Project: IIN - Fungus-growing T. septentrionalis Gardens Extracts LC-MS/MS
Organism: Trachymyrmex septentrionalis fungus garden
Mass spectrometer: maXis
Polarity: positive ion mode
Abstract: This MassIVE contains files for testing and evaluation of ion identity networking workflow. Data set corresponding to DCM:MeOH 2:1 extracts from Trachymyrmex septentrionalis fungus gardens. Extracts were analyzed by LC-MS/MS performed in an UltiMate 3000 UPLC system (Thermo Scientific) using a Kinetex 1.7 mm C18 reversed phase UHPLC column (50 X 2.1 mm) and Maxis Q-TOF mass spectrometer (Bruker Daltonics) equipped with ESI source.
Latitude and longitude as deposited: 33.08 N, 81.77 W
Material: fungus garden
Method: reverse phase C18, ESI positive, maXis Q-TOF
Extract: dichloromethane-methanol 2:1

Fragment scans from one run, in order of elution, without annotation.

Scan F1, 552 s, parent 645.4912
177.087 100
178.087 10
193.120 32
194.123 5
265.177 14
309.204 18
325.233 4
337.234 15
338.229 5
338.250 5
339.233 4
378.229 4
469.346 4
497.368 3

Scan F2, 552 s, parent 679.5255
177.090 21
233.129 23
279.133 51
283.086 11
335.195 100
335.277 13
353.206 35
363.263 24
391.255 87
392.261 26
392.305 13
409.267 36
411.260 12
437.336 18
465.332 92
466.332 19
483.337 15
493.411 15
521.393 31
595.467 31
677.492 17
679.532 32

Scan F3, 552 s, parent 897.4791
107.050 21
163.106 25
181.117 19
205.121 26
235.177 19
298.132 18
363.230 17
383.169 21
467.154 20
543.042 20
563.225 100
564.233 49
619.293 54
620.294 39
675.353 49
727.479 22
729.479 19
733.500 21
767.343 21
815.034 28
835.966 22
895.514 17

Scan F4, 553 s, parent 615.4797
141.056 5
151.076 3
169.048 5
177.088 100
178.094 11
193.119 40
194.121 9
195.065 10
197.081 6
209.158 5
213.072 5
223.059 12
241.070 9
309.201 14
310.203 4
337.238 27
338.239 9
469.353 13
497.379 4
498.380 3

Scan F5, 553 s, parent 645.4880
177.087 100
190.123 12
193.120 38
222.119 8
245.115 14
265.175 13
268.137 8
286.145 50
304.155 30
309.200 19
332.215 8
337.234 19
338.236 14
350.164 9
360.207 12
378.229 40
385.200 7
406.213 17
407.239 8
462.295 7
469.351 9
490.363 13

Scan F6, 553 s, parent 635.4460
169.064 2
188.152 2
252.053 2
257.044 2
270.139 2
300.741 2
350.844 3
392.178 2
393.183 2
409.183 3
449.094 2
478.286 2
521.305 4
522.314 3
523.328 11
524.315 2
525.359 2
575.696 2
577.365 3
633.308 2
633.433 25
635.449 100

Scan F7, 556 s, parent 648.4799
165.127 16
177.091 30
188.106 19
190.127 66
193.121 26
227.106 19
240.148 18
245.115 18
257.227 93
286.151 58
287.151 18
303.234 70
304.151 46
305.155 32
322.164 100
350.165 60
378.234 52
379.233 17
406.219 22
434.298 21
462.277 22
490.344 22

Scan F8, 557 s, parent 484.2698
135.116 20
162.088 10
190.135 9
191.141 60
192.147 4
213.979 16
215.146 13
227.213 16
260.045 8
261.017 7
316.068 21
318.074 17
357.277 9
375.330 16
381.168 7
428.206 49
429.193 8
481.265 12
484.275 100

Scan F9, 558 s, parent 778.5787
105.066 1
184.072 2
185.047 1
300.292 1
439.300 1
496.327 1
519.399 1
593.386 1
594.396 1
598.537 1
608.271 1
719.522 1
720.537 1
776.555 1
778.581 100

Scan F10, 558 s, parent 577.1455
159.091 6
159.117 9
166.032 6
167.994 12
169.002 7
173.142 6
187.114 82
188.117 5
215.179 18
216.175 6
243.177 25
261.135 18
308.204 7
338.304 6
354.099 10
356.086 5
382.164 6
410.103 7
410.161 100
411.168 38
412.158 9
577.154 23

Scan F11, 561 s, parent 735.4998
164.009 23
164.101 14
177.102 12
184.075 44
207.065 12
209.081 13
231.154 13
239.093 100
240.097 34
276.249 13
276.277 19
280.159 15
286.113 18
295.088 18
305.258 17
563.342 18
564.368 14
591.530 13
595.468 20
719.527 13
733.483 39
735.507 92

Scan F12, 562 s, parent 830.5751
111.069 4
200.123 4
236.028 18
260.163 6
297.125 4
306.173 4
317.157 4
332.151 6
334.184 6
335.168 6
352.180 11
484.276 4
600.504 4
658.442 6
710.531 4
718.445 9
768.538 4
770.554 9
771.555 7
772.561 6
828.551 6
830.576 100

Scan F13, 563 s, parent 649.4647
150.094 4
167.071 6
193.053 6
195.065 4
195.101 3
211.060 3
213.076 15
214.079 4
248.140 4
294.137 15
295.138 3
350.158 5
423.192 10
425.213 4
477.316 5
535.303 3
535.342 5
537.340 14
589.439 7
590.448 4
647.447 21
649.462 100

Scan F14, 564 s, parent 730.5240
136.057 12
165.068 11
179.139 12
182.079 11
184.073 100
250.150 11
293.170 19
294.133 41
306.280 12
327.313 14
337.272 13
349.244 14
382.220 15
383.216 14
391.254 12
396.283 12
477.317 25
480.336 18
589.527 25
590.525 12
668.529 16
730.524 65

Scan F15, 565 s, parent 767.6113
147.119 23
151.062 23
184.071 35
198.862 20
211.070 21
216.139 24
245.137 32
250.148 21
251.146 20
306.138 38
308.146 100
329.129 20
434.981 18
438.283 23
453.221 21
579.349 36
666.532 28
666.575 19
706.625 29
707.499 20
709.474 21
725.542 21

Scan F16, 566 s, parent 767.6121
121.102 15
160.986 15
184.077 12
184.904 12
187.101 13
210.082 15
248.129 30
262.152 19
306.130 20
307.134 21
308.147 100
309.150 26
340.213 14
453.213 13
550.393 13
579.355 15
580.353 14
706.632 12
707.656 20
719.500 12
765.131 15
767.610 31

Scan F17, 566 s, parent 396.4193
121.097 11
135.120 9
155.989 11
159.119 8
171.159 11
173.135 8
179.101 8
206.096 9
213.160 7
232.175 9
268.184 8
270.285 13
284.291 28
295.186 8
312.320 6
312.337 6
313.288 10
313.332 13
333.114 8
347.360 10
394.415 8
396.422 100

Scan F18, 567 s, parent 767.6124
144.979 13
175.139 24
187.146 15
193.050 14
224.081 13
242.850 13
259.052 14
262.144 28
290.144 26
290.184 15
308.146 100
309.143 22
322.096 14
326.156 23
327.162 13
423.251 13
452.154 14
453.216 15
487.279 14
522.207 14
577.480 14
764.538 14

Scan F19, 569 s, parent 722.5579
216.131 6
234.149 10
235.132 7
244.132 20
251.093 57
262.145 21
263.146 10
272.137 12
280.157 6
288.123 14
290.138 37
291.134 6
308.150 100
309.154 10
310.153 7
326.156 10
579.353 6
593.377 6
594.378 6
719.512 19
720.515 10
722.553 6

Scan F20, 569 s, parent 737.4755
120.959 3
149.134 1
173.139 2
221.205 3
262.147 2
272.181 1
283.246 2
290.138 2
297.145 2
308.149 7
327.228 1
345.185 2
346.180 1
423.234 1
463.315 1
493.397 1
575.430 6
576.446 2
599.510 10
627.435 2
735.493 3
737.479 100

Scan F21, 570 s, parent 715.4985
95.084 8
121.103 16
123.108 9
124.878 9
135.118 9
173.131 100
174.136 14
176.992 9
185.120 17
251.049 11
255.213 13
293.037 9
327.232 53
328.241 19
335.216 8
345.195 9
453.219 19
573.485 37
574.493 29
575.496 17
579.382 7
630.257 7

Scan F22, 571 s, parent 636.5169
150.094 7
163.113 18
190.122 18
192.139 37
193.086 13
207.061 7
216.106 18
220.099 39
221.098 13
225.077 11
234.104 6
235.215 6
236.131 16
237.134 12
262.108 83
263.116 8
264.124 100
265.127 20
327.081 7
328.083 6
343.221 8
453.215 12

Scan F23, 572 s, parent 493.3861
109.101 3
223.128 10
238.230 5
239.150 4
263.199 3
263.813 4
269.139 23
291.804 3
318.788 4
319.811 3
336.809 3
363.785 7
377.791 3
381.259 78
382.260 8
384.844 4
402.334 3
406.790 3
408.239 3
409.235 4
453.785 4
493.384 100

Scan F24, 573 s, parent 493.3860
163.144 3
245.783 4
251.118 3
269.138 23
270.140 6
273.804 5
296.822 3
316.794 5
318.796 13
319.798 4
343.823 3
349.314 3
356.969 5
363.786 6
381.212 8
381.263 88
381.324 5
382.260 13
383.262 7
402.169 3
408.792 5
493.386 100

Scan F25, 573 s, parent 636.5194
121.063 5
150.092 9
162.125 5
163.110 13
165.127 6
190.121 22
192.136 26
209.117 5
218.114 14
220.096 9
236.127 22
246.109 6
247.113 4
262.108 8
263.107 5
264.122 100
265.127 18
280.109 4
327.084 5
453.217 12
454.222 6
579.350 6

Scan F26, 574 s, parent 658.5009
225.074 1
304.114 1
306.131 2
320.108 2
322.128 1
432.237 2
434.253 17
435.258 2
544.298 1
544.368 3
546.375 35
547.380 12
547.460 1
548.378 1
655.498 1
656.490 4
658.500 100

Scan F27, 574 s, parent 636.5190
107.048 9
150.093 16
151.095 5
163.111 9
168.102 5
190.124 15
192.142 30
193.148 6
218.119 20
219.117 4
236.129 22
237.127 6
262.107 12
263.110 4
264.123 100
265.127 38
280.123 5
282.126 4
327.085 10
328.075 5
453.219 9
579.355 12

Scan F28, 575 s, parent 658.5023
111.118 1
135.081 1
215.047 1
226.093 1
260.124 1
324.296 1
351.212 1
358.306 1
364.353 1
414.213 1
416.244 1
420.215 1
434.249 4
436.262 1
544.363 3
545.366 2
546.379 25
547.372 6
548.375 2
595.878 1
656.482 6
658.500 100

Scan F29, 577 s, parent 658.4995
147.123 7
171.118 6
223.185 5
244.136 6
245.090 7
257.225 5
269.104 7
274.127 7
296.137 6
321.077 6
371.237 6
406.302 6
432.237 12
434.244 13
481.382 5
544.364 31
546.374 25
547.375 10
549.340 6
616.358 5
656.480 88
658.500 100

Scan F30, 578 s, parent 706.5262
177.090 34
178.095 11
179.052 12
184.072 15
265.174 12
288.126 19
316.188 15
336.199 18
337.235 17
380.196 22
392.271 15
437.276 15
438.286 27
448.344 29
492.320 16
494.342 15
520.334 15
549.385 11
550.400 33
594.400 27
703.500 12
706.519 100

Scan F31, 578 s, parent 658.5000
107.081 8
137.012 6
175.145 8
201.162 6
239.238 8
279.228 6
303.213 11
304.113 7
325.204 5
359.311 5
434.252 15
450.139 6
471.165 5
544.359 9
545.350 7
546.374 26
547.373 8
548.169 6
548.330 7
625.468 5
656.492 54
658.505 100

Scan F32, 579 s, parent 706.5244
175.132 8
177.087 100
178.091 8
180.058 6
193.123 21
216.130 9
265.177 57
281.051 7
337.237 20
338.235 8
425.322 11
438.292 10
449.339 12
548.389 9
550.407 9
551.415 7
594.401 26
595.410 12
596.399 8
622.041 7
703.000 8
706.519 31

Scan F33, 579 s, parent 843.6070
109.099 13
112.080 13
277.154 10
289.107 10
306.150 11
346.161 18
347.202 9
348.180 11
362.180 9
488.336 14
497.314 12
571.352 10
602.435 9
671.447 26
678.333 11
679.479 15
719.502 11
783.558 13
783.595 11
784.516 11
784.584 16
843.604 100

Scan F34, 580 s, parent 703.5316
177.041 7
177.088 100
193.120 18
237.177 6
251.095 7
254.276 7
257.084 7
265.174 57
282.258 6
318.200 10
323.317 6
337.237 47
338.233 21
339.247 6
353.278 12
359.031 10
409.295 15
423.283 6
425.314 8
436.262 6
492.371 6
497.391 9

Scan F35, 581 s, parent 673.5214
177.089 100
177.123 3
178.091 11
193.119 26
194.123 8
209.151 4
249.142 3
265.178 19
337.236 50
338.238 5
425.321 6
497.380 8
498.382 3
575.524 4

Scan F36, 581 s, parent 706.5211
135.115 13
177.089 23
193.116 31
244.125 13
260.130 13
265.175 43
281.206 11
283.024 13
313.199 11
336.205 14
337.232 21
362.196 12
363.194 15
436.291 11
439.306 11
482.285 13
493.347 13
511.438 12
515.332 13
594.403 15
596.406 16
706.529 100

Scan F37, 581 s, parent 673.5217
177.088 100
178.091 13
179.103 4
193.119 38
194.124 5
265.177 25
337.234 39
338.240 9
353.263 6
425.325 10
497.386 7
575.497 4

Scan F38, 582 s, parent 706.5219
173.082 11
177.093 16
177.125 11
265.174 15
281.047 13
320.179 13
334.205 12
337.236 21
437.269 12
447.286 13
548.390 17
549.395 15
550.407 15
551.414 11
594.399 18
595.401 27
606.523 13
607.388 16
675.131 12
703.055 12
703.510 16
706.529 100

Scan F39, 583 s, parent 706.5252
192.109 11
204.110 14
216.144 11
241.190 12
242.120 12
263.238 10
293.221 12
306.170 14
336.223 13
355.081 12
372.191 11
418.249 10
502.304 14
551.400 10
575.402 11
579.346 20
594.400 52
595.411 16
663.427 11
703.284 14
703.534 12
706.521 100

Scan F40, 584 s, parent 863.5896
136.114 27
149.136 27
153.054 33
215.163 31
223.051 29
234.057 35
293.122 34
311.110 100
324.140 30
368.031 36
488.165 27
490.143 63
599.492 40
692.506 28
762.613 31
769.394 28
801.546 31
802.544 29
803.563 79
804.582 90
859.603 48
861.572 53

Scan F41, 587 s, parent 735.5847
163.113 32
164.110 13
184.075 12
206.112 12
279.110 12
279.138 23
280.153 20
297.140 23
391.263 100
392.262 33
409.272 40
410.209 12
410.280 18
493.400 23
521.392 19
522.390 27
530.362 13
539.408 31
623.468 15
651.520 28
732.405 14
733.424 15

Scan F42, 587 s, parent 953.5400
149.056 19
150.058 8
163.117 9
318.282 8
415.175 22
417.163 12
527.297 9
563.224 100
564.226 40
581.238 10
619.289 76
620.296 35
675.351 26
675.454 9
676.360 16
677.346 9
711.271 10
712.275 13
730.280 9
731.421 33
732.419 18
879.380 8

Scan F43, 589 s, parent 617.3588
158.986 5
163.114 5
165.099 6
217.156 5
219.175 100
220.177 6
245.109 5
329.961 6
333.115 14
334.121 5
335.117 7
336.099 5
336.123 5
338.128 6
345.261 6
349.129 5
351.121 18
457.984 5
478.007 6
540.008 5
553.192 4
561.301 4

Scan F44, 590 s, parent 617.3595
137.105 7
219.175 100
220.179 28
233.188 10
244.044 6
259.164 9
289.121 6
291.115 6
308.140 6
317.087 12
333.117 17
335.089 11
337.320 6
338.121 10
351.129 30
393.969 8
477.993 8
478.988 8
517.197 7
539.994 15
558.007 8
583.391 7

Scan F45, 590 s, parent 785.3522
107.047 23
108.052 6
121.067 8
159.063 8
163.103 6
184.074 100
201.828 7
219.175 8
220.181 6
220.203 8
224.087 7
292.275 8
309.317 7
335.218 8
445.149 8
494.354 8
563.220 19
619.311 7
635.390 10
741.508 10
782.894 7
783.563 7

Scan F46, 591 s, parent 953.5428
149.060 19
163.106 28
205.118 28
249.116 10
305.170 10
404.161 11
415.165 16
471.255 19
477.312 10
528.319 11
563.232 100
564.230 24
565.232 13
600.503 10
619.293 43
620.302 44
675.358 64
676.347 12
729.273 10
731.414 49
732.417 20
824.878 11

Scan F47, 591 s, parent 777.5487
184.072 25
186.073 14
190.130 8
251.162 9
264.133 11
265.067 14
267.084 35
268.081 8
285.094 40
409.786 14
453.210 8
553.302 8
575.513 8
593.405 12
605.394 8
665.426 10
717.527 25
719.511 26
721.509 8
774.488 8
775.546 33
777.551 100

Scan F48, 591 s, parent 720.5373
123.122 9
164.069 9
188.105 8
252.105 10
280.149 8
296.146 8
329.249 12
346.273 7
392.282 12
452.235 9
452.290 11
453.221 20
453.292 9
468.234 8
478.293 11
496.287 16
548.412 9
564.429 20
608.403 19
609.416 13
678.512 8
720.546 100

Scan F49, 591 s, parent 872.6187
124.085 7
144.068 6
229.144 9
268.141 6
299.146 7
306.166 6
316.166 5
362.162 12
363.168 12
374.201 5
416.213 5
419.297 7
503.329 6
549.161 6
698.470 6
700.474 9
812.592 25
813.517 5
813.586 18
814.607 6
870.602 12
872.625 100

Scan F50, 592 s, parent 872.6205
143.070 4
244.129 4
273.135 5
317.158 5
323.127 5
335.002 5
335.151 4
362.161 18
420.201 13
421.235 5
548.364 4
644.464 6
700.478 5
760.503 5
761.492 10
810.487 6
810.580 6
812.588 11
813.603 7
814.585 5
870.601 11
872.626 100

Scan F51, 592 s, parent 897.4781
163.111 18
219.068 19
290.178 13
360.139 23
362.131 14
362.179 24
363.160 13
380.176 22
415.173 33
451.754 12
464.219 17
471.236 28
471.271 18
563.235 100
564.241 23
619.290 39
620.300 21
675.359 53
676.371 19
731.421 15
767.350 12
895.705 14

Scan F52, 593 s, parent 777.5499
159.074 6
184.074 33
221.097 6
239.090 10
249.082 8
261.108 7
265.074 6
267.083 20
285.092 10
287.013 6
341.163 13
533.265 8
605.403 7
665.419 9
717.501 6
717.541 7
718.547 6
719.534 11
720.514 6
720.553 6
775.529 41
777.548 100

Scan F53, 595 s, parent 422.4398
340.361 100
341.363 24
422.442 22

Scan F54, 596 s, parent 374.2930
121.061 100
131.093 66
150.041 68
176.042 61
197.138 78
225.195 46
252.157 51
253.215 66
267.059 61
281.972 46
290.143 81
307.257 52

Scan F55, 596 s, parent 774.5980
124.121 11
163.120 10
184.081 15
203.146 11
219.143 18
219.184 69
293.198 17
294.201 11
306.195 10
307.208 16
348.271 17
455.316 17
511.307 11
511.374 100
512.298 11
512.370 56
553.419 12
555.431 16
556.434 11
570.442 11
703.513 13
774.589 45

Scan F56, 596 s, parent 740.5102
95.100 11
107.088 15
109.111 14
135.116 13
161.124 13
165.096 13
213.199 12
241.184 12
246.118 12
246.211 12
263.223 16
468.209 13
554.833 13
598.439 20
599.480 100
599.549 99
600.495 38
600.574 30
601.470 14
601.557 17
602.471 17
738.481 12

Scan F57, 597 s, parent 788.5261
107.083 10
116.073 10
123.108 11
175.146 10
179.179 9
184.084 51
378.293 16
387.159 9
404.246 9
506.304 11
575.450 9
575.503 100
576.504 32
576.555 27
599.536 9
674.461 15
674.521 9
678.472 9
784.493 9
786.127 9
786.566 25
786.667 13

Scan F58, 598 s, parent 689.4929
117.089 3
141.059 2
149.046 2
170.111 3
267.942 2
301.883 3
340.112 2
342.286 2
363.332 2
403.237 3
447.195 2
447.259 2
448.349 3
465.236 12
506.434 2
521.207 2
577.306 2
577.367 30
578.366 12
580.381 3
633.478 2
689.493 100

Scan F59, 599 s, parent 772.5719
137.061 13
184.073 24
194.125 32
194.999 15
223.082 13
223.171 15
250.116 13
267.087 19
335.223 72
336.226 41
350.179 20
357.147 13
391.238 15
391.284 87
392.281 18
407.250 16
424.269 16
519.373 16
561.483 18
575.410 14
575.491 18
772.573 100

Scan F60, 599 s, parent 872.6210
194.092 11
249.049 10
294.954 10
315.160 11
316.154 20
317.944 11
321.016 10
360.143 15
362.166 20
366.197 12
378.307 10
380.174 12
431.229 14
565.432 12
594.215 13
759.018 13
760.475 14
761.480 11
813.616 13
815.617 12
870.610 33
872.615 100
